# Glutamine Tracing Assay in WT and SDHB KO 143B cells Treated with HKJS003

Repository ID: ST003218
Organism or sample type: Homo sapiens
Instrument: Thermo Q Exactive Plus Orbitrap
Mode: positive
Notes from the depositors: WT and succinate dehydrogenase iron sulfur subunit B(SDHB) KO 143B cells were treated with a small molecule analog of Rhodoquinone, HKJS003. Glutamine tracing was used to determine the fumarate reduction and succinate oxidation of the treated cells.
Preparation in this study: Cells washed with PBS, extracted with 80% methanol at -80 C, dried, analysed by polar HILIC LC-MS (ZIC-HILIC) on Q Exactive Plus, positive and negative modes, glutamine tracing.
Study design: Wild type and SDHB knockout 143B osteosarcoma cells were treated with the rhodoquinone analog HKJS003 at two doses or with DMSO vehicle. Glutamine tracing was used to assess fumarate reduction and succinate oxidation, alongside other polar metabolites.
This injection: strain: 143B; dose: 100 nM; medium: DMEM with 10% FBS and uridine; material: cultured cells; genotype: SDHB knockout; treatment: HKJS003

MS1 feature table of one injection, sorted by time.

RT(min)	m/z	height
5.90	243.053	2.2e5
5.90	211.069	1.2e5
5.90	105.050	6.7e4
5.90	263.133	6.4e4
5.90	160.076	6.2e4
5.90	258.109	5.6e4
5.90	209.996	4.4e4
5.90	130.154	3.9e4
5.90	127.073	3.6e4
5.92	178.074	1.8e5
5.92	220.087	1.3e5
5.92	234.054	9.6e4
5.92	206.095	7.9e4
5.92	420.094	6.7e4
5.92	432.281	3.9e4
5.92	175.108	2.3e4
5.94	248.149	2.4e5
5.94	176.038	6.5e4
5.94	195.095	5.2e4
5.94	420.332	3.9e4
5.94	114.055	3.6e4
5.94	377.326	3.4e4
5.97	95.061	4.0e5
5.97	144.982	3.8e5
5.97	156.991	3.7e5
5.97	157.989	2.4e5
5.97	146.981	2.3e5
5.97	168.069	1.3e5
5.97	73.077	1.0e5
5.97	174.124	9.2e4
5.97	234.015	7.1e4
5.97	198.017	6.6e4
5.97	130.065	5.8e4
5.97	275.102	5.4e4
5.97	186.149	5.1e4
5.97	180.081	5.0e4
5.97	190.050	4.8e4
5.97	237.196	3.7e4
5.97	115.070	3.6e4
5.97	240.062	3.4e4
